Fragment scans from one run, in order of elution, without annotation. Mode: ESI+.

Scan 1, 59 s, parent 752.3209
idx	mz	Abundance [%]
1	203.1003	11
2	206.1328	5
3	228.1154	8
4	233.0921	9
5	240.0054	9
6	253.0624	8
7	342.0117	10
8	342.0574	75
9	343.0108	6
10	344.0430	5
11	346.0415	11
12	360.0294	7
13	360.0599	18
14	361.0634	5
15	383.0892	7
16	387.0758	7
17	547.1838	100
18	547.9543	4
19	548.1827	11
20	548.2193	7
21	549.2080	9
22	743.0173	8

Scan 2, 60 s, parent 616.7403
idx	mz	Abundance [%]
1	187.0271	9
2	188.1317	10
3	205.0663	9
4	206.1377	100
5	207.1415	20
6	224.0289	10
7	230.0630	11
8	242.0464	15
9	261.0640	14
10	283.0768	12
11	292.9751	9
12	303.9983	9
13	335.1292	31
14	358.0324	18
15	390.0512	9
16	392.1260	9
17	411.9555	12
18	413.9515	10
19	465.1858	33
20	498.1622	12
21	519.1071	22
22	563.1512	10

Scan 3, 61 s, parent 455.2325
idx	mz	Abundance [%]
1	162.0346	4
2	170.1185	4
3	188.1277	4
4	206.1380	85
5	228.1190	15
6	230.1008	5
7	248.0682	6
8	248.1026	11
9	287.1575	5
10	302.1754	5
11	305.1674	14
12	306.1636	4
13	323.1133	5
14	336.1072	4
15	351.6808	7
16	435.2280	100
17	436.2318	19
18	437.2405	10
19	455.2285	7

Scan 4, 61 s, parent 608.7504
idx	mz	Abundance [%]
1	188.1236	26
2	206.1399	100
3	211.9870	37
4	230.0468	16
5	242.0505	31
6	260.0628	41
7	291.8847	19
8	303.0619	44
9	335.1334	35
10	343.0434	16
11	360.0616	30
12	361.0701	19
13	396.9717	20
14	404.1223	31
15	405.1949	15
16	413.9816	45
17	431.9839	17
18	465.1915	24
19	466.1860	22
20	503.1378	27
21	547.1934	62
22	601.1030	51

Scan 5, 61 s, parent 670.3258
idx	mz	Abundance [%]
1	212.0337	15
2	213.0391	7
3	225.2386	6
4	232.0573	7
5	242.0432	17
6	243.0495	7
7	245.8728	6
8	253.0636	7
9	260.0629	33
10	261.0577	15
11	278.0707	7
12	333.1243	6
13	335.1294	25
14	365.1527	7
15	376.2527	10
16	390.1269	8
17	463.1937	12
18	464.1843	7
19	465.2003	100
20	466.1927	27
21	467.1910	17
22	622.0284	8

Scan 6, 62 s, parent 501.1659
idx	mz	Abundance [%]
1	184.0450	8
2	188.1270	37
3	192.9698	9
4	206.1368	8
5	212.0345	33
6	242.0542	20
7	258.0621	12
8	259.0637	8
9	260.0586	54
10	278.0271	10
11	278.0727	14
12	295.0329	9
13	296.0368	60
14	297.0294	11
15	298.0329	39
16	301.0812	12
17	335.1242	30
18	339.0766	8
19	447.1855	8
20	465.1876	100
21	466.1884	45
22	467.1931	13

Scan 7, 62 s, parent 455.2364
idx	mz	Abundance [%]
1	173.0825	11
2	193.0505	12
3	202.0909	11
4	205.0592	15
5	206.1392	55
6	212.0809	12
7	218.0955	10
8	228.1211	40
9	230.0922	26
10	248.1037	22
11	250.0541	17
12	251.0586	10
13	268.0633	26
14	305.1660	23
15	325.1248	15
16	327.1232	14
17	332.1637	15
18	335.1030	22
19	360.1540	10
20	393.1996	10
21	435.2288	100
22	436.2463	31

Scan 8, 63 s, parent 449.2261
idx	mz	Abundance [%]
1	201.0882	9
2	206.1377	23
3	243.1354	6
4	244.0958	100
5	245.0683	11
6	246.0876	7
7	339.0559	6

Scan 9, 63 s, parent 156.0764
idx	mz	Abundance [%]
1	99.0531	15
2	156.0749	100

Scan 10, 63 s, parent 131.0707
idx	mz	Abundance [%]
1	85.0647	23
2	95.0455	31
3	112.9595	14
4	131.0681	100

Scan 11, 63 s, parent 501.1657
idx	mz	Abundance [%]
1	183.0259	7
2	185.9818	7
3	188.1264	29
4	205.0600	7
5	212.0359	28
6	230.0431	17
7	242.0444	16
8	260.0563	43
9	296.0341	64
10	297.0359	6
11	298.0337	46
12	301.0844	11
13	335.1285	12
14	337.0638	8
15	390.1241	10
16	447.2005	7
17	458.1923	6
18	463.2010	12
19	465.1901	100
20	466.1863	23
21	467.1845	10
22	467.2364	6

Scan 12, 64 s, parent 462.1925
idx	mz	Abundance [%]
1	170.1157	34
2	188.1258	73
3	197.0586	26
4	200.0129	28
5	201.0438	38
6	204.0568	33
7	212.0331	55
8	219.0205	29
9	242.0444	28
10	257.0648	25
11	259.0542	78
12	260.0555	100
13	301.0821	30
14	316.1028	34
15	317.1223	27
16	334.1154	79
17	373.1281	27
18	391.1237	31
19	392.1278	27
20	446.1738	44
21	460.1891	91
22	462.1865	30

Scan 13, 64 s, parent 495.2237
idx	mz	Abundance [%]
1	142.0274	7
2	214.0769	12
3	217.0832	6
4	244.0849	6
5	246.0928	5
6	261.0602	8
7	262.0990	11
8	272.0845	6
9	285.1078	12
10	290.0575	6
11	290.0919	10
12	290.1783	12
13	291.1514	6
14	292.0890	5
15	374.1458	18
16	390.1084	6
17	415.1618	6
18	449.2155	100
19	450.2160	40
20	451.2648	6
21	452.2641	5
22	475.1761	5

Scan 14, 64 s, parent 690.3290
idx	mz	Abundance [%]
1	152.0574	13
2	169.0188	12
3	205.0599	10
4	237.1013	10
5	244.0848	53
6	245.0854	16
7	253.0624	9
8	255.0990	9
9	262.0908	13
10	266.1098	9
11	280.0545	12
12	285.1118	12
13	340.0890	23
14	374.1472	45
15	376.1544	10
16	449.2136	48
17	450.2239	15
18	470.1585	36
19	485.1905	100
20	486.2031	44
21	487.1945	64
22	488.1733	29

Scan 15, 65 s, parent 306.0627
idx	mz	Abundance [%]
1	159.0070	26
2	171.9994	37
3	188.1231	44
4	201.0662	35
5	201.9795	34
6	202.1112	32
7	206.1441	41
8	210.0186	27
9	211.0374	28
10	212.0448	32
11	220.0669	23
12	229.0338	28
13	230.0438	68
14	259.0689	36
15	260.0533	100
16	277.0559	43
17	278.0616	25
18	278.0757	34
19	288.0572	23
20	290.0882	46
21	301.0788	43
22	306.0591	90

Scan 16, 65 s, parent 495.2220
idx	mz	Abundance [%]
1	170.0073	8
2	203.1458	12
3	206.1407	13
4	214.0738	12
5	229.1250	8
6	232.0888	8
7	244.0827	50
8	245.0851	25
9	246.0803	8
10	258.0668	8
11	262.0928	34
12	288.0773	9
13	289.0903	8
14	290.0890	54
15	291.0964	16
16	292.0954	9
17	331.1115	19
18	374.1510	24
19	392.1653	8
20	449.2195	100
21	449.2973	9
22	450.2208	34

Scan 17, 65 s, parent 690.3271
idx	mz	Abundance [%]
1	201.0483	9
2	244.0848	39
3	260.0584	7
4	262.0927	18
5	272.0749	8
6	280.0617	18
7	285.1095	13
8	297.0262	9
9	321.9994	10
10	326.1236	7
11	340.0919	11
12	373.0029	8
13	374.1458	57
14	374.1979	10
15	449.2143	54
16	450.2202	19
17	465.1883	13
18	470.1471	10
19	485.1932	100
20	486.2055	23
21	487.1869	37
22	488.1752	15

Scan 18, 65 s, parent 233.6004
idx	mz	Abundance [%]
1	76.0727	24
2	95.0500	31
3	158.1193	31
4	181.9963	21
5	188.1276	100
6	190.0119	20
7	206.1426	39
8	207.1433	30
9	220.0630	30
10	230.0445	78

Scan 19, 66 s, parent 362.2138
idx	mz	Abundance [%]
1	114.1287	9
2	157.0804	22
3	162.9754	4
4	228.1191	100
5	229.1223	19
6	272.1200	7
7	301.0967	7
8	317.0489	7

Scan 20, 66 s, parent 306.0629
idx	mz	Abundance [%]
1	89.9438	33
2	122.0991	31
3	154.9688	30
4	159.0793	34
5	170.0232	47
6	183.0045	41
7	183.9737	33
8	185.9819	32
9	202.0533	43
10	203.9957	30
11	206.1376	31
12	212.0366	29
13	230.0482	56
14	230.9760	37
15	242.0372	34
16	257.0272	31
17	260.0516	100
18	261.0985	33
19	277.0731	46
20	278.0653	37
21	301.0973	58
22	301.1261	30

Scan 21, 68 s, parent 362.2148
idx	mz	Abundance [%]
1	109.1020	11
2	157.0855	19
3	158.0862	9
4	195.0256	7
5	213.1584	5
6	228.1216	100
7	229.1230	6
8	244.9418	4
9	256.8076	6

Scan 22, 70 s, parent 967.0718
idx	mz	Abundance [%]
1	187.9459	9
2	206.1481	12
3	228.1259	6
4	238.9618	8
5	248.9102	6
6	330.9519	6
7	341.9354	7
8	433.2473	9
9	454.9184	6
10	496.9805	8
11	532.0239	6
12	552.1278	8
13	563.1527	6
14	624.0247	8
15	677.8923	6
16	677.9847	8
17	678.9531	11
18	784.8308	7
19	789.9854	12
20	922.0157	100
21	922.1108	6
22	923.0219	20

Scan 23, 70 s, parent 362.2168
idx	mz	Abundance [%]
1	132.0981	15
2	157.0874	24
3	226.1091	10
4	228.1202	100
5	257.0873	14
6	303.1235	9
7	306.0533	12

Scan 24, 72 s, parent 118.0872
idx	mz	Abundance [%]
1	99.9482	14
2	101.0635	29
3	118.0878	100

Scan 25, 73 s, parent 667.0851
idx	mz	Abundance [%]
1	228.1323	5
2	245.9458	7
3	393.9770	5
4	398.9589	6
5	462.0094	9
6	512.0431	5
7	540.0026	17
8	621.9438	4
9	622.0276	100
10	623.0318	19
11	664.0499	5

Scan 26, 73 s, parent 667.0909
idx	mz	Abundance [%]
1	228.1231	6
2	250.9144	6
3	254.9327	6
4	308.9327	6
5	325.1166	8
6	329.9573	10
7	331.9467	10
8	382.0107	9
9	408.7719	5
10	409.4131	7
11	414.9685	7
12	421.7650	5
13	457.9883	6
14	465.1902	7
15	475.9803	5
16	540.0133	11
17	558.0055	10
18	572.0301	5
19	622.0346	100
20	623.0299	13
21	623.0615	15
22	628.7974	6

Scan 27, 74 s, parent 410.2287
idx	mz	Abundance [%]
1	188.0705	9
2	188.1304	7
3	205.0948	21
4	206.1346	100
5	207.1427	12
6	321.0891	6
7	341.2296	5
8	349.3505	4
9	364.0385	6
10	402.1847	6

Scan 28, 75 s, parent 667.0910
idx	mz	Abundance [%]
1	228.1197	17
2	231.0819	6
3	289.9326	9
4	331.9517	7
5	409.9846	9
6	411.9908	8
7	413.9832	8
8	414.1485	8
9	416.9673	6
10	417.0179	6
11	455.9944	6
12	465.1566	9
13	477.9925	8
14	496.0075	9
15	519.9125	7
16	537.0072	7
17	540.0096	12
18	558.0347	8
19	622.0262	100
20	623.0319	22
21	623.0711	6
22	624.0460	10

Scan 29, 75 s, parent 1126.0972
idx	mz	Abundance [%]
1	188.0707	53
2	189.0645	6
3	205.0955	100
4	228.1219	8
5	249.1149	5
6	250.9076	5
7	374.1432	7
8	519.9326	8
9	621.0339	6
10	777.8314	6
11	809.9543	6
12	861.8846	5
13	921.1800	6
14	922.0073	14
15	923.0060	9
16	932.1386	4
17	932.6489	5

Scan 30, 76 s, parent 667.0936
idx	mz	Abundance [%]
1	228.1209	7
2	228.9064	4
3	270.9055	6
4	290.9217	6
5	306.0206	5
6	309.9629	5
7	361.0518	4
8	411.9798	4
9	413.9768	5
10	450.2315	4
11	475.9835	10
12	476.0384	4
13	477.0130	4
14	511.7568	5
15	540.0121	13
16	558.0203	11
17	602.0251	10
18	622.0245	100
19	623.0379	7

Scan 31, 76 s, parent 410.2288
idx	mz	Abundance [%]
1	156.0776	12
2	158.9010	14
3	170.1213	10
4	188.0697	17
5	205.0961	18
6	205.1173	19
7	206.1399	100
8	207.1086	6
9	224.8415	13
10	228.1294	12
11	322.1583	5
12	323.2354	7
13	362.1478	9
14	369.1961	10

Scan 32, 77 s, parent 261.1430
idx	mz	Abundance [%]
1	90.9747	28
2	132.1046	51
3	164.9180	15
4	243.1318	23
5	261.1394	100

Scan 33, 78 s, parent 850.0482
idx	mz	Abundance [%]
1	188.0745	15
2	228.0058	26
3	228.1179	21
4	245.9326	11
5	359.9529	14
6	365.1035	19
7	431.9909	15
8	445.9280	11
9	474.9363	16
10	490.1147	13
11	547.1947	13
12	563.9796	21
13	569.1171	14
14	654.5988	14
15	675.9855	21
16	738.9866	17
17	752.2020	13
18	808.0018	100
19	808.1080	12
20	809.0181	43
21	848.0314	12
22	850.0471	17

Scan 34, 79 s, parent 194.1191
idx	mz	Abundance [%]
1	139.0267	61
2	158.9454	44
3	177.1080	100

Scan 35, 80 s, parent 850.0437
idx	mz	Abundance [%]
1	176.1288	11
2	224.0076	11
3	228.1210	61
4	229.1133	17
5	317.9785	15
6	347.0229	9
7	348.9683	15
8	359.9399	12
9	368.0233	9
10	370.9692	8
11	398.7324	8
12	451.9591	11
13	632.0019	13
14	635.8226	10
15	645.1083	10
16	675.9745	40
17	706.9312	8
18	719.8814	15
19	807.9969	100
20	809.0157	11
21	809.0894	8
22	850.0432	18

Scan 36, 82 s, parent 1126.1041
idx	mz	Abundance [%]
1	147.0479	6
2	188.0692	38
3	205.0960	100
4	441.2247	4
5	533.9255	5
6	556.8956	4
7	731.3657	7
8	922.0121	19
9	923.0214	11

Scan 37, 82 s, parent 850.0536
idx	mz	Abundance [%]
1	173.9876	20
2	177.9832	33
3	209.9620	16
4	228.1229	21
5	230.9222	23
6	359.9422	43
7	440.7786	21
8	465.9350	23
9	543.6302	17
10	543.9509	14
11	625.7735	11
12	655.9765	11
13	672.0129	17
14	675.9734	37
15	693.2147	17
16	750.9309	21
17	805.0947	15
18	807.9915	100
19	809.0180	20
20	810.0074	11
21	810.0709	13
22	850.0642	40

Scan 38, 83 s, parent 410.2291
idx	mz	Abundance [%]
1	101.0621	17
2	188.0654	26
3	205.0962	50
4	206.0932	14
5	206.1337	100
6	207.1371	16
7	256.8986	13
8	276.1371	10
9	347.0457	12
10	410.2234	10

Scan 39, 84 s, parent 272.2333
idx	mz	Abundance [%]
1	129.0991	9
2	176.9837	12
3	206.8865	18
4	207.2210	4
5	212.9976	11
6	219.1201	11
7	227.1760	100
8	229.9861	11
9	252.9373	5
10	254.1361	14

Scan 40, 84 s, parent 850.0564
idx	mz	Abundance [%]
1	188.0700	10
2	212.9201	9
3	228.1270	14
4	232.9224	11
5	295.0036	10
6	299.9283	23
7	319.9330	19
8	355.7924	7
9	369.9334	15
10	433.2578	15
11	444.9899	11
12	538.7072	16
13	575.0881	18
14	590.6526	10
15	607.0711	8
16	641.9311	11
17	643.7988	8
18	675.9774	11
19	807.9974	100
20	809.0048	12
21	814.6127	19
22	843.8593	10

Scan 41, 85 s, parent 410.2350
idx	mz	Abundance [%]
1	82.0638	16
2	102.0583	22
3	135.1118	29
4	141.9607	21
5	188.0756	33
6	189.0765	20
7	203.9963	23
8	204.0872	24
9	205.0952	21
10	206.1042	28
11	206.1397	100
12	207.1020	26
13	207.1474	10
14	251.1037	21
15	273.0655	31
16	292.1409	17
17	302.0802	15
18	387.1949	18
19	388.9359	12

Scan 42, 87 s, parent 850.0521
idx	mz	Abundance [%]
1	206.1348	16
2	226.1026	16
3	228.1227	57
4	229.1309	15
5	230.1296	18
6	438.0764	16
7	444.9576	9
8	590.9030	10
9	653.6734	10
10	675.9809	9
11	716.0089	12
12	717.4907	14
13	736.6328	10
14	754.8386	11
15	756.0609	10
16	756.9958	10
17	771.7911	9
18	776.2537	12
19	784.7296	14
20	789.9885	13
21	808.0056	100
22	809.0080	18

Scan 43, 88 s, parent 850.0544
idx	mz	Abundance [%]
1	228.0891	12
2	229.1526	8
3	249.0636	17
4	299.9441	16
5	329.8904	13
6	375.8140	16
7	499.7970	16
8	523.9474	13
9	543.9855	15
10	567.9041	4
11	591.9290	11
12	607.1240	12
13	622.0256	14
14	675.9750	18
15	686.6117	10
16	722.2629	12
17	790.7694	10
18	808.0054	100
19	808.1050	10
20	808.9882	10
21	809.0414	11
22	850.0537	54

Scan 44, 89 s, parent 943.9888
idx	mz	Abundance [%]
1	206.1353	21
2	384.8005	10
3	436.9310	18
4	642.3135	25
5	661.6776	13
6	672.8989	14
7	681.9445	13
8	702.8880	20
9	718.9878	10
10	729.7492	17
11	774.9344	9
12	790.7574	28
13	800.7330	20
14	826.0257	18
15	902.8453	8
16	943.9966	100

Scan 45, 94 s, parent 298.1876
idx	mz	Abundance [%]
1	89.0698	9
2	131.9303	18
3	151.1504	31
4	180.0575	25
5	239.2329	23
6	257.2538	35
7	259.2576	20
8	261.0960	5
9	281.1506	42
10	282.0913	33
11	298.1909	100

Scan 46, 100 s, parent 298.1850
idx	mz	Abundance [%]
1	83.0868	32
2	133.1074	53
3	141.1291	7
4	173.1511	4
5	204.8832	27
6	233.0362	17
7	239.1496	21
8	253.1379	48
9	254.1252	23
10	257.2451	100
11	258.9862	28
12	296.0309	24
13	298.1812	16

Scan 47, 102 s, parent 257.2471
idx	mz	Abundance [%]
1	135.0957	74
2	143.0864	22
3	173.1561	50
4	186.1335	38
5	238.8920	47
6	239.1462	100
7	239.1754	33
8	241.0662	44
9	242.9756	17
10	243.0687	13

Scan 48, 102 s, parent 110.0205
idx	mz	Abundance [%]
1	77.9983	35
2	82.9945	40
3	96.0063	60
4	98.0096	60
5	99.0170	49
6	100.0132	44
7	110.0219	100

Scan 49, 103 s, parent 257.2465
idx	mz	Abundance [%]
1	117.0878	18
2	137.1362	23
3	142.9358	15
4	233.0287	14
5	239.1474	100
6	240.1570	19
7	257.2430	41

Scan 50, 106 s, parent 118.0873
idx	mz	Abundance [%]
1	118.0863	100
2	118.1236	24

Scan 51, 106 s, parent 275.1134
idx	mz	Abundance [%]
1	80.9461	17
2	92.0552	5
3	116.0716	22
4	140.9224	16
5	186.9726	17
6	213.1189	22
7	217.1079	22
8	228.9775	9
9	230.0191	20
10	234.9447	14
11	244.1632	19
12	246.1091	10
13	275.1140	100

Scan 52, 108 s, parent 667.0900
idx	mz	Abundance [%]
1	186.9589	4
2	274.9313	6
3	332.9384	5
4	393.9717	4
5	411.9638	5
6	530.8898	5
7	536.7215	4
8	540.0157	22
9	558.0168	5
10	622.0283	100
11	623.0340	17

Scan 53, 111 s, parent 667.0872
idx	mz	Abundance [%]
1	206.1331	5
2	225.9298	7
3	290.0052	5
4	312.0848	7
5	331.9734	7
6	363.7949	5
7	411.9792	5
8	413.9470	4
9	458.0006	7
10	475.9924	15
11	507.0153	5
12	510.0358	5
13	539.9980	14
14	558.0286	5
15	591.9089	4
16	600.9930	4
17	622.0290	100
18	623.0342	12

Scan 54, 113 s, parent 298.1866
idx	mz	Abundance [%]
1	171.0748	14
2	177.1102	32
3	197.1117	12
4	202.8693	12
5	209.1343	15
6	235.1141	13
7	240.2586	15
8	253.1271	100
9	254.1292	12
10	257.2531	7
11	260.0572	4
12	279.1548	8
13	283.1754	26
14	298.1842	44

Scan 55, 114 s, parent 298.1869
idx	mz	Abundance [%]
1	83.0876	18
2	86.0876	18
3	103.0427	12
4	120.0443	11
5	131.0714	16
6	133.0867	13
7	164.9174	14
8	166.0872	21
9	173.0767	14
10	176.1053	11
11	188.1312	10
12	189.0193	13
13	207.1264	11
14	230.1460	11
15	235.1107	13
16	239.2373	16
17	251.1552	18
18	253.1265	83
19	254.1311	11
20	257.2431	31
21	283.1743	35
22	298.1869	100

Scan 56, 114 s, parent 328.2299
idx	mz	Abundance [%]
1	88.0383	15
2	89.0647	38
3	177.0108	12
4	189.0399	5
5	216.1397	35
6	239.1507	23
7	247.1189	44
8	250.0359	14
9	270.7836	5
10	283.1752	100
11	284.1873	36
12	285.2791	13
13	286.2755	22
14	310.1900	40
15	326.2276	30

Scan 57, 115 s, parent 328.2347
idx	mz	Abundance [%]
1	112.0855	11
2	192.9638	9
3	198.1462	16
4	201.1241	14
5	221.9877	15
6	226.8666	10
7	247.1171	14
8	248.0996	19
9	267.2649	11
10	283.1751	100
11	283.2779	18
12	284.1876	11
13	285.9251	8
14	286.2762	19
15	292.1812	7
16	305.9933	11
17	309.0620	15
18	312.1625	13
19	328.2328	99

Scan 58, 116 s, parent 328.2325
idx	mz	Abundance [%]
1	88.0777	8
2	89.0624	9
3	113.0611	6
4	129.0871	8
5	131.0690	6
6	143.1150	13
7	156.9865	10
8	177.1194	9
9	183.1229	9
10	211.1035	7
11	234.1408	7
12	239.1468	10
13	247.1285	9
14	248.1254	7
15	267.1240	10
16	283.1745	100
17	284.1816	18
18	285.1714	8
19	285.2743	5
20	310.1764	4
21	322.0569	9
22	328.2343	70

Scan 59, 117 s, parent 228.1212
idx	mz	Abundance [%]
1	123.0468	10
2	124.9657	2
3	166.0843	14
4	176.9792	13
5	182.9503	13
6	201.0394	11
7	222.1022	10
8	228.1197	100

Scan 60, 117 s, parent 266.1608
idx	mz	Abundance [%]
1	95.0901	24
2	120.0811	22
3	170.9130	21
4	177.0088	34
5	188.1274	20
6	238.1578	9
7	266.1614	100

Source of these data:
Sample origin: Homo sapiens
Instrument: maXis
Study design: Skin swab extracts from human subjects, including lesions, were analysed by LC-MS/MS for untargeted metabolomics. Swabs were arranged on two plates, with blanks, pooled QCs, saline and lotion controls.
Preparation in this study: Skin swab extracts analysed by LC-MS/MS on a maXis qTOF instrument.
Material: skin swab extract
Dataset: skin swabs
Repository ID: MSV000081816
